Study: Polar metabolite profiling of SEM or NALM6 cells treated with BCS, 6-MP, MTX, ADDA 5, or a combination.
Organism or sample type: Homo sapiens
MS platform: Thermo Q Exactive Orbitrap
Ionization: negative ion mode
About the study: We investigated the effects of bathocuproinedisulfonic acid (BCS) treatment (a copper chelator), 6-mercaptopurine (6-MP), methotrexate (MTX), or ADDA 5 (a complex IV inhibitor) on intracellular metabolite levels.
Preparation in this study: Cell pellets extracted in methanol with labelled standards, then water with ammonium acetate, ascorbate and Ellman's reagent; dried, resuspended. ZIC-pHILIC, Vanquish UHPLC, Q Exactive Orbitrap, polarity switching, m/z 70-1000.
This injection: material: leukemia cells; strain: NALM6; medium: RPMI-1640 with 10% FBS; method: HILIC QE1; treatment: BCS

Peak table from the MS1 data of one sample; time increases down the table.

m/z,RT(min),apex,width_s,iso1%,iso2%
116.983,6.95,9.4e5,13,-,-
337.041,6.95,7.1e5,4,-,-
72.993,6.95,6.7e5,26,-,-
76.970,6.95,6.6e5,18,-,-
323.027,6.95,6.2e5,4,-,-
130.999,6.95,5.4e5,10,-,-
160.025,6.95,4.1e5,8,-,-
96.978,6.95,4.0e5,11,-,-
123.999,6.97,4.9e6,6,-,-
106.996,6.97,3.4e6,6,-,-
158.994,6.97,1.4e6,10,-,-
250.985,7.00,5.2e6,4,9,5
320.063,7.00,5.0e6,4,-,-
181.072,7.00,4.3e6,8,-,-
281.052,7.00,3.2e6,4,10,-
351.038,7.00,2.7e6,5,-,-
258.985,7.00,2.6e6,3,-,-
348.058,7.00,2.5e6,3,21,-
291.053,7.00,2.3e6,3,-,-
263.058,7.00,2.1e6,5,-,-
381.049,7.00,1.8e6,3,14,-
307.989,7.00,1.8e6,5,-,-
262.057,7.00,1.7e6,3,-,-
259.978,7.00,1.7e6,3,-,-
138.002,7.00,1.6e6,6,-,-
230.067,7.00,1.6e6,4,-,-
135.036,7.00,1.5e6,5,-,-
353.054,7.00,1.4e6,3,-,-
316.068,7.00,1.4e6,3,21,-
302.052,7.00,1.3e6,4,-,-
151.994,7.00,1.1e6,8,-,-
303.034,7.00,9.6e5,3,23,-
684.959,7.00,9.5e5,12,28,-
156.030,7.00,9.4e5,6,-,-
198.986,7.00,9.4e5,8,-,-
229.987,7.00,9.3e5,6,-,-
380.065,7.00,9.2e5,5,-,-
292.068,7.00,9.2e5,3,-,-
245.972,7.00,9.2e5,4,-,-
275.003,7.00,9.1e5,5,-,-
336.021,7.00,8.4e5,4,-,-
279.036,7.00,7.6e5,3,-,-
222.990,7.00,7.5e5,3,-,-
340.967,7.00,7.0e5,3,-,-
465.070,7.00,6.9e5,3,-,-
200.020,7.00,6.7e5,10,-,-
123.009,7.00,6.7e5,19,-,-
242.177,7.00,6.6e5,4,-,-
343.052,7.00,6.5e5,6,-,-
310.999,7.00,6.2e5,8,5,-
140.036,7.00,6.1e5,6,-,-
234.062,7.00,5.9e5,3,-,-
200.998,7.00,5.5e5,10,-,-
114.986,7.00,5.4e5,8,-,-
245.078,7.00,5.4e5,5,-,-
512.090,7.00,5.2e5,3,-,-
467.087,7.00,5.1e5,5,-,-
290.057,7.00,5.1e5,5,-,-
351.013,7.00,5.0e5,10,-,-
231.032,7.00,4.9e5,4,-,-
484.095,7.00,4.9e5,4,-,-
349.023,7.00,4.8e5,5,-,-
124.988,7.00,4.8e5,6,-,-
139.023,7.00,4.8e5,6,-,-
311.062,7.00,4.7e5,6,-,-
515.035,7.00,4.6e5,3,-,-
389.960,7.00,4.6e5,5,-,-
303.975,7.00,4.4e5,4,-,-
248.078,7.00,4.4e5,5,-,-
246.062,7.00,4.3e5,4,-,-
380.052,7.00,4.3e5,4,-,-
267.008,7.00,4.2e5,4,-,-
247.063,7.00,4.2e5,4,-,-
232.047,7.00,4.2e5,6,-,-
378.050,7.00,4.1e5,4,-,-
129.031,7.05,5.3e5,14,-,-
309.047,7.11,5.2e6,6,-,-
145.008,7.11,5.2e6,6,-,-
71.014,7.11,2.7e6,5,-,-
323.043,7.11,1.3e6,12,-,-
331.029,7.11,1.1e6,6,35,-
351.038,7.13,2.5e6,6,19,2
350.042,7.13,7.0e5,10,-,-
466.085,7.13,4.9e5,8,-,-
145.019,7.13,6.0e6,11,-,-
94.981,7.13,5.4e6,10,-,-
320.063,7.13,5.3e6,6,13,-
313.018,7.13,4.5e6,5,9,-
250.985,7.13,3.9e6,6,-,-
145.022,7.13,3.6e6,6,-,-
337.042,7.13,2.7e6,5,18,-
138.986,7.13,2.2e6,8,-,-
175.025,7.13,2.2e6,10,-,-
145.005,7.13,2.2e6,8,-,-
308.099,7.13,1.8e6,5,15,-
366.971,7.13,1.5e6,13,22,-
145.061,7.13,1.4e6,6,-,-
199.991,7.13,1.3e6,10,-,-
281.052,7.13,1.3e6,6,-,-
333.028,7.13,1.3e6,9,14,-
